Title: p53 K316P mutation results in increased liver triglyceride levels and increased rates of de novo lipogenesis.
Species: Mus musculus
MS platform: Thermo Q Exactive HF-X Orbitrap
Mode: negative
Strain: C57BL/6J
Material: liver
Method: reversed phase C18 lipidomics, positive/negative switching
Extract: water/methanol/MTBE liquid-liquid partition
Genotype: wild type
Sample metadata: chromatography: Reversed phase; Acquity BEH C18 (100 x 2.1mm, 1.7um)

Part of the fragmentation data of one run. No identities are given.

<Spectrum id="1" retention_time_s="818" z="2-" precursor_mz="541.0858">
<mz>58.2332 60.7502 66.3014 71.0555 135.9812 147.4875 195.0233 213.0140 216.6402 216.6646 299.9839 335.4745 497.0948 503.4100</mz>
<intensity>48 79 52 45 44 47 119 728 112 64 46 56 999 58</intensity>
</Spectrum>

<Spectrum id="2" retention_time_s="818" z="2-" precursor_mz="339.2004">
<mz>60.6556 61.4161 97.8778 98.0278 183.0112 189.4868 218.9268 234.1544 278.9854 290.9868 298.9920 318.9785 323.5422 339.1998</mz>
<intensity>14 12 12 13 115 13 39 13 22 23 20 27 13 999</intensity>
</Spectrum>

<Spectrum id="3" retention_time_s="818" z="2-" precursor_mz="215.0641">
<mz>60.6543 66.0677 113.2229 128.9948 166.9918 182.8583 194.9871 195.0058 218.9163 218.9362</mz>
<intensity>154 120 125 211 533 308 999 261 143 237</intensity>
</Spectrum>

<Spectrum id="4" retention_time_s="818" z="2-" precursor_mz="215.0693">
<mz>61.0120 74.3840 116.9946 128.9944 153.1273 166.9919 182.8585 194.9867 195.0053</mz>
<intensity>262 136 190 285 159 716 521 999 285</intensity>
</Spectrum>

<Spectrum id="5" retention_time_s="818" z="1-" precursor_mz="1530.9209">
<mz>152.9950 157.1481 279.2328 280.2366 281.2480 302.1865 336.1601 396.9745 710.4578 817.5746 1472.9651</mz>
<intensity>247 115 999 248 185 327 111 115 172 104 192</intensity>
</Spectrum>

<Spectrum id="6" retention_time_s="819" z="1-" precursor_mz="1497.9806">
<mz>152.9950 254.9448 279.2331 281.2495 305.2487 307.2643 415.2243 853.4394 881.4686 1497.9735</mz>
<intensity>248 60 999 87 53 174 142 63 44 109</intensity>
</Spectrum>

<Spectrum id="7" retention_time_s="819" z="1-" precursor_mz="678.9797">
<mz>56.0295 61.0113 61.0143 82.0590 82.8774 166.9918 314.9857 499.9693 522.6281 626.1031 678.9805</mz>
<intensity>41 77 55 40 34 999 165 45 45 43 107</intensity>
</Spectrum>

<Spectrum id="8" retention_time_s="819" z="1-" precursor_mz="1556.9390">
<mz>134.9349 151.3945 152.9951 279.2330 280.2365 281.2479 302.1932 352.5150 454.9336 604.5816 745.2911 771.4279 1101.6982</mz>
<intensity>72 72 243 999 143 132 167 83 89 80 79 96 89</intensity>
</Spectrum>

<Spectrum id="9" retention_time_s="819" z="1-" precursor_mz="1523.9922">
<mz>126.8346 137.7815 152.9952 171.1953 279.2321 281.2476 305.2485 307.2656 347.2676 415.2249 603.8909 710.8399 1095.7555 1523.9894</mz>
<intensity>81 71 297 84 999 105 211 266 83 94 86 104 100 150</intensity>
</Spectrum>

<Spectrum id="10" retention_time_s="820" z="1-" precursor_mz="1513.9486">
<mz>108.5539 134.2104 152.9955 255.2318 279.2329 281.2493 294.1605 302.1877 307.2632 344.4278 504.6086 709.5449 1282.1838</mz>
<intensity>88 84 293 103 999 137 84 169 163 85 88 108 101</intensity>
</Spectrum>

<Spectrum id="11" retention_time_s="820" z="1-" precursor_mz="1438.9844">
<mz>152.9948 237.8164 253.2165 267.2332 279.2326 280.2349 281.2494 282.2523 415.2242 710.4752</mz>
<intensity>673 128 115 515 999 274 247 112 252 179</intensity>
</Spectrum>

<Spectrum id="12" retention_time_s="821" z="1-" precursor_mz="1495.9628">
<mz>152.9952 153.8249 255.2330 279.2326 281.2498 302.2368 303.6981 315.8143 328.7329 415.2344 710.0837 785.1840 901.8505</mz>
<intensity>432 137 235 999 163 432 137 125 112 129 172 128 147</intensity>
</Spectrum>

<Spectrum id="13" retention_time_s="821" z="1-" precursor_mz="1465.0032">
<mz>126.0468 152.9948 164.1885 267.2347 279.2330 280.2376 295.2652 378.3119 393.0317 415.2280 555.8324 709.9882 710.1180</mz>
<intensity>82 413 90 102 999 296 83 106 96 235 88 104 122</intensity>
</Spectrum>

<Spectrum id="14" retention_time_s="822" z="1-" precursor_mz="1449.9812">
<mz>152.9949 279.2330 280.2373 281.2484 415.2260 433.2345 695.4661 697.4814</mz>
<intensity>356 999 43 209 205 81 48 49</intensity>
</Spectrum>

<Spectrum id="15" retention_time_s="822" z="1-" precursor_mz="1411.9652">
<mz>113.0292 118.0774 133.0511 152.9946 189.0697 241.2178 261.2797 279.2335 281.2491 446.8898 476.3179 709.3896 1200.3916</mz>
<intensity>176 170 152 689 159 582 179 999 295 160 150 178 185</intensity>
</Spectrum>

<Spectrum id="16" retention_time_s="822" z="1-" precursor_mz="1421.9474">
<mz>152.9952 208.0526 253.2173 279.2345 415.2235 513.6595 559.6086 709.3839 1128.0548</mz>
<intensity>523 155 493 999 187 166 154 246 183</intensity>
</Spectrum>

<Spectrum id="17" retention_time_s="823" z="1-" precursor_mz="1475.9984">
<mz>152.9951 279.2329 280.2360 281.2475 305.2490 307.2646 415.2257 433.2337 695.4626 723.4946</mz>
<intensity>394 999 30 68 44 163 248 66 50 56</intensity>
</Spectrum>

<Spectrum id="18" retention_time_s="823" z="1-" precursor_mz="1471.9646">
<mz>152.9951 254.9446 279.2329 280.2353 281.2482 415.2251 853.4438 855.4579 1471.9531</mz>
<intensity>263 49 999 63 234 122 68 60 110</intensity>
</Spectrum>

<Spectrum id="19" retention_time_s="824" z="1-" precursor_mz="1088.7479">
<mz>143.1175 147.1370 155.0817 171.7907 186.1249 197.1292 210.1483 255.2411 256.2022 261.1708 444.3330 452.9573 509.7585 715.8535</mz>
<intensity>351 306 779 358 490 999 328 339 448 288 298 325 302 378</intensity>
</Spectrum>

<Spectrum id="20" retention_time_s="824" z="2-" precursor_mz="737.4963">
<mz>152.9953 279.2333 280.2359 281.2487 305.2502 307.2653 308.2681 415.2278 709.6660</mz>
<intensity>171 999 69 150 76 254 33 65 38</intensity>
</Spectrum>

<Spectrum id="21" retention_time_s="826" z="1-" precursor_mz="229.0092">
<mz>229.0091</mz>
<intensity>999</intensity>
</Spectrum>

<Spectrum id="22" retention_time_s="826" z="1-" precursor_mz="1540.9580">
<mz>152.9948 250.2805 279.2337 280.2359 281.2494 302.2389 495.4963</mz>
<intensity>251 237 999 292 408 711 201</intensity>
</Spectrum>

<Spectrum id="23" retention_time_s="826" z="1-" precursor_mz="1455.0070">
<mz>152.9946 207.9919 251.9602 279.2328 280.2358 281.2460 282.2521 283.2551 709.6576 1125.7039 1398.7755</mz>
<intensity>582 102 114 999 511 557 310 108 124 118 121</intensity>
</Spectrum>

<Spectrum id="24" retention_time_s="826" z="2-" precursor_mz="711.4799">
<mz>98.8041 143.7945 152.9953 161.3425 253.2172 255.2330 279.2325 280.2357 281.2478 520.9794</mz>
<intensity>70 69 140 75 282 172 999 125 220 75</intensity>
</Spectrum>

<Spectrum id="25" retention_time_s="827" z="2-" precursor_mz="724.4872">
<mz>152.9950 279.2330 280.2364 281.2488 415.2250</mz>
<intensity>124 999 179 266 88</intensity>
</Spectrum>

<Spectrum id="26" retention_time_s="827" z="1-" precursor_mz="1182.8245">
<mz>135.8326 155.0833 217.1322 986.2565</mz>
<intensity>856 780 818 999</intensity>
</Spectrum>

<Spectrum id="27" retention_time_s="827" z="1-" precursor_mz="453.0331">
<mz>143.0105 195.9765 213.0132 453.0340</mz>
<intensity>215 97 503 999</intensity>
</Spectrum>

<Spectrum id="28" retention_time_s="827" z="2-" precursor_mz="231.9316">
<mz>84.9377 99.9246 100.9324 115.9196 116.9276 127.8693 129.9354 142.9437 143.9517 144.9226 175.9409 186.9332 187.9413 218.4730</mz>
<intensity>187 999 293 760 476 109 244 256 419 271 890 400 536 179</intensity>
</Spectrum>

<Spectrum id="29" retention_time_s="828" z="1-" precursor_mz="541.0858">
<mz>195.0231 213.0141 231.0246 247.2075 497.0952</mz>
<intensity>110 805 41 40 999</intensity>
</Spectrum>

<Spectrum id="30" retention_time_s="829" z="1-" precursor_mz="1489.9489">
<mz>152.9949 217.9338 218.1358 279.2328 281.2479 341.0571 415.2225 551.8718 677.0262 1388.9044</mz>
<intensity>353 247 85 999 472 93 97 94 107 117</intensity>
</Spectrum>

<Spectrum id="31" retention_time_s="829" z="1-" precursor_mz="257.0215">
<mz>61.0145 92.9949 99.0750 137.0874 140.9957 188.9955 209.0025 213.0138 216.9895 219.8448 220.8455 221.8420 228.9882</mz>
<intensity>120 62 60 57 69 85 97 621 196 401 194 999 75</intensity>
</Spectrum>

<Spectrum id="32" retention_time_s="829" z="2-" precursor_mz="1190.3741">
<mz>169.2301 279.2328 280.2366 281.2490 307.2643 343.7431 415.2261 755.2986 1128.2405 1507.5219 1864.8701 2005.2489 2136.5283</mz>
<intensity>81 999 177 871 201 63 125 77 84 87 75 72 74</intensity>
</Spectrum>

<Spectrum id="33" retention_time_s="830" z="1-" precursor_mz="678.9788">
<mz>61.0118 166.8936 166.9919 227.9924 302.2357 314.9840 525.2299 678.9824</mz>
<intensity>67 42 999 38 173 196 43 127</intensity>
</Spectrum>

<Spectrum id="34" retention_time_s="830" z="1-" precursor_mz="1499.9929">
<mz>152.9952 254.9441 279.2335 281.2492 302.2422 307.2646 309.2806 310.9704 415.2270 855.4578 881.4699 1500.0056</mz>
<intensity>275 53 999 264 42 227 51 35 139 64 65 115</intensity>
</Spectrum>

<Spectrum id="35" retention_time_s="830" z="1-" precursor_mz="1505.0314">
<mz>107.5575 137.4138 152.9952 221.1453 274.7189 279.2335 280.2378 307.2645 308.2687 415.2253 416.2298 516.6662 1165.7443</mz>
<intensity>42 52 578 62 53 999 247 492 157 184 88 55 59</intensity>
</Spectrum>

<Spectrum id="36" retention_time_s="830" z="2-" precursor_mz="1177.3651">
<mz>185.8463 255.2340 262.3849 279.2333 280.2369 281.2493 282.2534 331.8004 415.2252 422.8382 832.1765 1335.0916 1724.0179</mz>
<intensity>56 83 56 999 149 916 89 56 140 55 58 61 71</intensity>
</Spectrum>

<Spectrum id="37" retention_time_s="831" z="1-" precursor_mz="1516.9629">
<mz>152.9953 218.1477 255.2342 279.2333 280.2365 281.2491 307.2649 415.2243 710.5258 1338.7783 1353.6304</mz>
<intensity>367 89 221 999 272 345 142 123 137 93 108</intensity>
</Spectrum>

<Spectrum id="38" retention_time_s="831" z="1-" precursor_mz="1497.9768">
<mz>132.8946 152.9953 276.2530 279.2336 307.2664 318.2005 710.9326 1210.4540</mz>
<intensity>83 202 85 999 119 81 92 89</intensity>
</Spectrum>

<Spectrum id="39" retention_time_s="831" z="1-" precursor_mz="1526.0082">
<mz>152.9949 257.2810 279.2329 281.2419 307.2622 641.8517 711.0043 881.4602 933.8833 1003.2220 1525.9879</mz>
<intensity>278 65 999 82 351 86 133 126 79 88 142</intensity>
</Spectrum>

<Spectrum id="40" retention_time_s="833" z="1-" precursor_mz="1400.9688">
<mz>96.9684 152.9949 227.2005 253.2167 254.2208 255.2328 256.2368 279.2332 280.2366 281.2490 391.2242 409.2347 671.4612 672.4678</mz>
<intensity>64 674 51 163 46 999 255 435 124 145 186 68 69 75</intensity>
</Spectrum>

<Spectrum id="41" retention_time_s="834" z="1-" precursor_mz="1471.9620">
<mz>152.9950 279.2330 280.2365 281.2482 415.2258 710.1144 855.4531 1471.9572</mz>
<intensity>209 999 102 174 117 48 49 84</intensity>
</Spectrum>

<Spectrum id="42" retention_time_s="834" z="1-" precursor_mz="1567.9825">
<mz>152.9957 230.0551 279.2328 281.2496 302.1885 307.2659 327.0492 415.2260 538.0139 684.9178 711.6058 853.4706 1170.4753 1499.9624</mz>
<intensity>225 92 999 262 288 178 72 169 90 89 104 95 93 215</intensity>
</Spectrum>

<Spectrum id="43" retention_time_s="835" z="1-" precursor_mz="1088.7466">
<mz>95.8687 143.1186 155.0823 186.1236 197.1292 256.2015 257.1633 458.9049 563.4359 702.7822 1088.7412</mz>
<intensity>303 350 478 567 999 683 347 270 297 343 372</intensity>
</Spectrum>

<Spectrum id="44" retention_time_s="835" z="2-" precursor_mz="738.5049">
<mz>114.0674 137.0205 152.9947 217.0229 255.2327 279.2333 280.2383 281.2482 303.2323 307.2639 309.2794 415.2245 1156.7013</mz>
<intensity>40 41 185 214 65 999 105 382 104 304 172 97 65</intensity>
</Spectrum>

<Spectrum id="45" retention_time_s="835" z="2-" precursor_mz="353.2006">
<mz>61.0080 82.8673 82.8728 88.7280 96.9589 99.6064 126.0462 126.7853 231.4977 266.9856 288.3601 312.9893 332.9961 353.2007</mz>
<intensity>66 31 30 31 403 31 36 29 34 65 30 36 61 999</intensity>
</Spectrum>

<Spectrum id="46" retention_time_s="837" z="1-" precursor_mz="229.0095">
<mz>229.0094</mz>
<intensity>999</intensity>
</Spectrum>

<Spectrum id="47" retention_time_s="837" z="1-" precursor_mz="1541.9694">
<mz>128.0971 141.9442 152.9953 184.8403 279.2333 281.2481 808.0908 1507.7874</mz>
<intensity>119 128 264 151 999 411 131 145</intensity>
</Spectrum>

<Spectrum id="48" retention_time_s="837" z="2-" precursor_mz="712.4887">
<mz>148.0068 150.4065 152.9949 159.2431 247.4489 253.2177 255.2329 276.4086 279.2334 280.2352 281.2485 391.2248 415.2258 834.7102</mz>
<intensity>41 47 200 54 44 56 475 46 999 75 586 72 78 47</intensity>
</Spectrum>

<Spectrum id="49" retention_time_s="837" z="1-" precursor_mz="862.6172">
<mz>61.0106 61.0139 196.8366 213.0142 246.2601 309.8141 441.3807 445.4405 709.4503 742.7218</mz>
<intensity>999 768 476 921 493 440 437 469 795 565</intensity>
</Spectrum>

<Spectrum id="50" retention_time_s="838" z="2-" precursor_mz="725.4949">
<mz>152.9949 217.2772 217.3018 255.2330 279.2328 280.2371 281.2486 282.2532 307.2650 415.2275 417.2404</mz>
<intensity>176 46 48 77 999 166 743 84 73 76 31</intensity>
</Spectrum>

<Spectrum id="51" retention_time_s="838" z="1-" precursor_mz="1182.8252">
<mz>86.5061 107.6953 143.1171 197.1274 215.5739 347.5363</mz>
<intensity>143 141 142 254 999 140</intensity>
</Spectrum>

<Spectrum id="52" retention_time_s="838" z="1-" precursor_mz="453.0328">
<mz>55.0129 61.0105 78.0139 143.0110 143.8172 213.0136 239.0119 378.1330 432.7987 453.0342</mz>
<intensity>73 213 77 337 96 619 73 89 85 999</intensity>
</Spectrum>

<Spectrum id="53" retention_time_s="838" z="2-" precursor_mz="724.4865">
<mz>152.9952 171.5599 208.8464 255.2335 279.2334 280.2372 281.2485 415.2257</mz>
<intensity>172 33 39 41 999 237 276 90</intensity>
</Spectrum>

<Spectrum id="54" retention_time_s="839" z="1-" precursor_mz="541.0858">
<mz>80.9309 195.0239 213.0140 247.2966 302.1937 355.8302 416.0239 497.0956</mz>
<intensity>35 99 994 41 47 38 40 999</intensity>
</Spectrum>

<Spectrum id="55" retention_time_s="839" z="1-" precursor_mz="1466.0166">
<mz>152.9944 279.2328 281.2478 295.2633 302.1918 415.2264 420.7368 433.2318 755.1745 1290.3080</mz>
<intensity>436 999 375 208 136 139 98 133 114 127</intensity>
</Spectrum>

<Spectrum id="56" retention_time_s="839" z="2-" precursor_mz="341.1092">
<mz>59.0127 71.0126 89.0233 101.0231 113.0233 119.0338 161.0438 179.0550 216.9881 254.9841 300.9904 302.1923 320.9921 341.1089</mz>
<intensity>602 318 999 273 280 408 82 191 107 69 180 93 111 86</intensity>
</Spectrum>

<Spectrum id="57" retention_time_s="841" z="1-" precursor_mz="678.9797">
<mz>61.0104 61.0136 69.9026 166.9920 199.1505 314.9869 573.2030 644.6774 678.9830</mz>
<intensity>39 80 37 999 41 120 38 39 96</intensity>
</Spectrum>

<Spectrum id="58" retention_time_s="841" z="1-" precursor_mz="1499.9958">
<mz>152.9958 159.8409 232.2952 279.2331 281.2492 307.2656 415.2281 1500.0028</mz>
<intensity>265 75 74 999 231 156 119 103</intensity>
</Spectrum>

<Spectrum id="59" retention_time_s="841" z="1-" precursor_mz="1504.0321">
<mz>152.9956 224.4753 265.9366 279.2330 302.1933 307.2647</mz>
<intensity>384 132 152 999 328 367</intensity>
</Spectrum>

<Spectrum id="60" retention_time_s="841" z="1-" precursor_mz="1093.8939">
<mz>168.0433 169.8082 179.7980 279.2344 302.1901 310.0627 349.6701 886.7188</mz>
<intensity>440 350 346 603 999 434 362 374</intensity>
</Spectrum>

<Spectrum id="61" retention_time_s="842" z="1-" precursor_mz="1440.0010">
<mz>152.9950 176.8088 217.9220 217.9459 241.2159 279.2340 476.8651 755.6118 833.4645 940.0869</mz>
<intensity>546 446 927 999 621 661 502 503 473 550</intensity>
</Spectrum>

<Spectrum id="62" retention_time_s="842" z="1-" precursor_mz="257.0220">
<mz>213.0140 216.9885 217.9071 217.9459 219.8446 220.8448 221.8423 228.9881 236.9964 257.0211</mz>
<intensity>999 420 121 107 108 94 425 221 239 549</intensity>
</Spectrum>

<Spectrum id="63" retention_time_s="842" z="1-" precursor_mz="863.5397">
<mz>61.0058 100.9896 182.0292 213.0133 311.7618 325.7906 502.7887 703.4410</mz>
<intensity>913 469 436 999 406 497 447 553</intensity>
</Spectrum>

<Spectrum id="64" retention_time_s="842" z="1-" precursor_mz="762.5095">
<mz>61.0039 119.1126 129.9134 139.0925 238.7830 369.2186 632.7617 655.3292</mz>
<intensity>999 498 464 500 474 462 463 431</intensity>
</Spectrum>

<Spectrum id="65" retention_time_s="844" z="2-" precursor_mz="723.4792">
<mz>110.8520 152.9954 218.2408 279.2330 280.2384 370.3209 409.1073 415.2267 445.8571 500.9977</mz>
<intensity>36 134 94 999 102 34 39 61 38 41</intensity>
</Spectrum>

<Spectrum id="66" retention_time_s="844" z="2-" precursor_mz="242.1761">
<mz>92.9948 181.1591 198.1855 218.2259 218.2503 222.9995 224.1657 225.1492 242.1759</mz>
<intensity>18 287 27 20 23 25 67 482 999</intensity>
</Spectrum>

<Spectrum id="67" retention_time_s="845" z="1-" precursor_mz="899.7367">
<mz>183.8474 309.8695 416.7449 679.2814</mz>
<intensity>999 998 878 916</intensity>
</Spectrum>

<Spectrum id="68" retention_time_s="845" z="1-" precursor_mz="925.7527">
<mz>195.9908 233.9738 302.1861 305.7784 708.9557</mz>
<intensity>302 331 999 350 382</intensity>
</Spectrum>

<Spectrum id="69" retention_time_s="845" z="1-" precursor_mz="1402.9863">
<mz>104.9388 152.9949 253.2178 255.2323 255.9509 256.2355 279.2320 281.2480 302.2360 602.3594 709.0760 925.2800</mz>
<intensity>143 679 211 999 166 297 168 385 626 176 180 185</intensity>
</Spectrum>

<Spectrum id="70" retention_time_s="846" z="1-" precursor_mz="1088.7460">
<mz>93.0414 141.0670 143.1181 155.0813 186.1230 197.1294 210.9216 302.2415 317.3559 352.8096 508.3506 534.4255 1088.7545</mz>
<intensity>342 444 606 641 513 999 382 653 432 400 469 388 517</intensity>
</Spectrum>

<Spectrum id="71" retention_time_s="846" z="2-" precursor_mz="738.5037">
<mz>103.9186 152.9946 279.2328 280.2367 281.2484 302.1911 303.2334 307.2642 415.2230 439.4329 579.0977</mz>
<intensity>76 318 999 251 463 182 132 327 172 103 83</intensity>
</Spectrum>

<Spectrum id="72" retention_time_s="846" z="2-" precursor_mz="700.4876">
<mz>152.9949 217.0289 240.4062 253.2178 255.2330 256.2357 279.2335 280.2370 281.2489 282.2516 360.5239 391.2259 780.5767</mz>
<intensity>250 132 37 83 999 81 568 87 687 81 41 106 38</intensity>
</Spectrum>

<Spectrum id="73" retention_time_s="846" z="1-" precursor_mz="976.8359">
<mz>97.0047 305.7962 418.2841 665.0583 731.0660</mz>
<intensity>853 829 892 908 999</intensity>
</Spectrum>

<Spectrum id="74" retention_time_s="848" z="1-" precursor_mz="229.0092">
<mz>229.0091</mz>
<intensity>999</intensity>
</Spectrum>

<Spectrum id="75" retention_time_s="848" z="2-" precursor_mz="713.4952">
<mz>152.9951 255.2330 256.2361 279.2331 280.2370 281.2486 282.2517 302.1834 307.2656 391.2231</mz>
<intensity>223 492 49 493 55 999 89 38 47 45</intensity>
</Spectrum>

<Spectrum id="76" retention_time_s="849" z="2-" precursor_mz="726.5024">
<mz>152.9950 255.2327 279.2329 280.2361 281.2486 282.2510 283.2634 302.1893 307.2641 415.2246 418.2270 498.9895 1194.0726 1219.1906</mz>
<intensity>240 299 812 104 999 129 92 107 295 72 49 46 46 52</intensity>
</Spectrum>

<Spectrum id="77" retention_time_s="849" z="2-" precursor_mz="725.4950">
<mz>113.8870 152.9950 202.1253 251.7345 279.2332 280.2364 281.2487 282.2514 283.2638 752.5343 1075.9446 1179.8260 1346.3704 1397.0490</mz>
<intensity>62 158 64 61 999 247 505 135 85 71 70 70 62 68</intensity>
</Spectrum>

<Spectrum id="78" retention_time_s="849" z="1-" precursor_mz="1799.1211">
<mz>196.5795 302.1862 348.8636 382.1038 713.4951 1060.5554 1135.7422 1246.9077</mz>
<intensity>294 999 270 335 470 299 328 385</intensity>
</Spectrum>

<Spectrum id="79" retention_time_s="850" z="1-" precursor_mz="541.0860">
<mz>195.0237 213.0138 275.9295 497.0954</mz>
<intensity>98 739 39 999</intensity>
</Spectrum>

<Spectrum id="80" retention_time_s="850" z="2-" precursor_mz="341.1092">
<mz>59.0127 71.0127 89.0233 101.0233 113.0232 119.0340 161.0453 179.0555 216.6382 216.6628 280.9845 300.9903 320.9972 341.1094</mz>
<intensity>723 415 999 248 280 462 74 203 86 120 113 194 122 133</intensity>
</Spectrum>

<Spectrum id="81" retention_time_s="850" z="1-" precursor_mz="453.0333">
<mz>61.0067 86.9990 110.0552 143.0105 209.0783 213.0138 330.9326 453.0345</mz>
<intensity>108 58 59 242 78 374 59 999</intensity>
</Spectrum>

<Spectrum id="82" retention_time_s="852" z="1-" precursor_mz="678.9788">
<mz>61.0056 61.0087 98.0766 127.0204 166.9918 174.0333 246.2100 302.1887 314.9861 498.6511 514.7267 530.9759 667.1765 678.9746</mz>
<intensity>46 80 40 39 999 38 44 71 176 40 40 39 43 103</intensity>
</Spectrum>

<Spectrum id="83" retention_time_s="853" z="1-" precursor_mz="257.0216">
<mz>61.0070 61.0101 67.9143 213.0142 216.9891 221.8425 228.9888 230.2870 236.9969</mz>
<intensity>116 197 107 999 490 310 134 95 121</intensity>
</Spectrum>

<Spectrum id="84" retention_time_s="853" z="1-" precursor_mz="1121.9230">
<mz>78.9579 168.0426 281.2488 708.3943</mz>
<intensity>999 879 904 275</intensity>
</Spectrum>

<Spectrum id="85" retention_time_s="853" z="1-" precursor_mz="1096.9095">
<mz>78.9577 150.1346 168.0418 255.2328 262.0471 269.0593 302.2381 573.9575 710.1935 791.8583 866.7493 890.4457 1074.4873</mz>
<intensity>999 265 645 506 270 292 606 308 588 349 278 351 350</intensity>
</Spectrum>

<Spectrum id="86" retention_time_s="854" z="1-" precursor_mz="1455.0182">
<mz>152.9952 255.2348 256.2376 279.2327 280.2365 281.2489 283.2660 307.2635 331.1236 417.2437 426.1149 484.0161 709.7022 757.2859</mz>
<intensity>999 596 208 872 249 828 151 220 140 166 138 177 212 162</intensity>
</Spectrum>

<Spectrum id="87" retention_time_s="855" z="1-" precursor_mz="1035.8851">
<mz>78.9580 130.9165 168.0426 255.2330 281.2465 283.2635 302.2397 779.6524</mz>
<intensity>999 204 739 666 265 235 394 262</intensity>
</Spectrum>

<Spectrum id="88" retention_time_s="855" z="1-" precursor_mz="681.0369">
<mz>61.0013 61.0046 78.9221 82.1145 259.9069 307.9685 386.2407 425.9637 621.6725 681.0420</mz>
<intensity>418 999 491 459 489 497 564 548 494 574</intensity>
</Spectrum>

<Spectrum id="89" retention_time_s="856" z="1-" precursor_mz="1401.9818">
<mz>152.9952 255.2331 279.2331 281.2489 302.1888 374.0462 391.2253 409.2388 477.8713 671.4724 673.4807 811.9761</mz>
<intensity>351 999 245 166 132 49 162 56 44 77 88 47</intensity>
</Spectrum>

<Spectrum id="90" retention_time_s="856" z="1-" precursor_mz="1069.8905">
<mz>78.9578 168.0422 203.8078 255.2331 262.2169 422.3822 531.1202 753.6280 1040.8214</mz>
<intensity>947 877 254 999 260 250 308 552 290</intensity>
</Spectrum>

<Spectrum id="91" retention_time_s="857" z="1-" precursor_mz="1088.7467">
<mz>143.1183 155.0819 183.1143 186.1244 197.1285 217.0047 217.0278 298.7391 508.3441 571.4376 737.5213 871.7571 893.6199 1088.7489</mz>
<intensity>371 346 172 273 550 250 580 149 160 146 171 164 578 999</intensity>
</Spectrum>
